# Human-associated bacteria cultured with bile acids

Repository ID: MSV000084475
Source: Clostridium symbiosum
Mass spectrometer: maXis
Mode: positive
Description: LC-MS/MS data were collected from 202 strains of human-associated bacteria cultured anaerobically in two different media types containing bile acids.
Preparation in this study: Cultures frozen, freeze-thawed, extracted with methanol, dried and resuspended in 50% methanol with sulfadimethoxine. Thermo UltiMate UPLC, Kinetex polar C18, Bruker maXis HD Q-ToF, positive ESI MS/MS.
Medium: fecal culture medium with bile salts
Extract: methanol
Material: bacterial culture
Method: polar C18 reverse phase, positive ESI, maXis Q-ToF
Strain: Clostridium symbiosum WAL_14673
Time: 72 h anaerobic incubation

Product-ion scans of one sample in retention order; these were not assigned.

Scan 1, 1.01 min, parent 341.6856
peaks = [(115.0873, 80), (127.0848, 83), (129.1014, 76), (150.0757, 90), (155.0818, 95), (199.1040, 82), (226.1202, 100), (255.1439, 74), (272.1691, 92), (329.1912, 88)]

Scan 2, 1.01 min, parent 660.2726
peaks = [(97.0267, 16), (115.0384, 8), (190.0707, 8), (200.1277, 26), (228.1223, 9), (229.0694, 9), (246.1332, 100), (264.1366, 10), (378.1727, 12), (642.2490, 8)]

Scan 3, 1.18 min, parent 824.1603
peaks = [(157.1336, 7), (166.0835, 13), (189.1241, 7), (203.1381, 42), (204.1409, 10), (232.9750, 7), (493.1696, 7), (504.2282, 7), (622.0283, 100), (623.0269, 27)]

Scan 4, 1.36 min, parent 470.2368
peaks = [(86.0568, 49), (147.0749, 100), (155.0824, 83), (171.0796, 65), (172.0405, 47), (187.1069, 72), (214.1290, 85), (315.1651, 62), (427.2414, 48), (455.2279, 69)]

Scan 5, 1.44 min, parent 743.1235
peaks = [(105.0685, 7), (122.0954, 17), (189.0878, 6), (298.1445, 5), (436.9482, 5), (511.0833, 5), (540.0049, 5), (594.2647, 6), (622.0287, 100), (623.0383, 17)]

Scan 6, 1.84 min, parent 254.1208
peaks = [(84.0773, 11), (120.0817, 100), (121.0846, 8), (122.0695, 8), (127.0980, 8), (131.0490, 9), (156.1293, 10), (166.0830, 8), (192.9596, 8), (227.1372, 11)]

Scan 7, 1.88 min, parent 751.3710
peaks = [(219.1315, 15), (226.1181, 17), (301.1888, 35), (302.1873, 15), (380.1599, 14), (508.3050, 15), (551.2215, 16), (602.0240, 15), (707.4823, 14), (751.3766, 100)]

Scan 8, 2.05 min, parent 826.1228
peaks = [(188.0711, 33), (189.0714, 6), (205.0967, 20), (280.1161, 5), (622.0292, 100), (623.0322, 22), (624.0475, 5), (657.8812, 5), (677.7405, 5), (747.0137, 5)]

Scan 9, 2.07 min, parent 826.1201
peaks = [(188.0702, 34), (189.0706, 6), (205.0970, 13), (622.0296, 100), (623.0313, 22)]

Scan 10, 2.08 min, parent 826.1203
peaks = [(188.0706, 42), (205.0968, 20), (622.0287, 100), (623.0325, 18)]

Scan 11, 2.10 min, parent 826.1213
peaks = [(146.0598, 4), (188.0709, 43), (189.0739, 7), (205.0970, 11), (622.0299, 100), (623.0309, 17)]

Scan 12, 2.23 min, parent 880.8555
peaks = [(258.1076, 29), (286.1347, 42), (568.2725, 22), (599.2655, 23), (787.3283, 26), (787.8232, 67), (788.3231, 63), (788.8314, 35), (877.3872, 33), (880.8555, 100)]
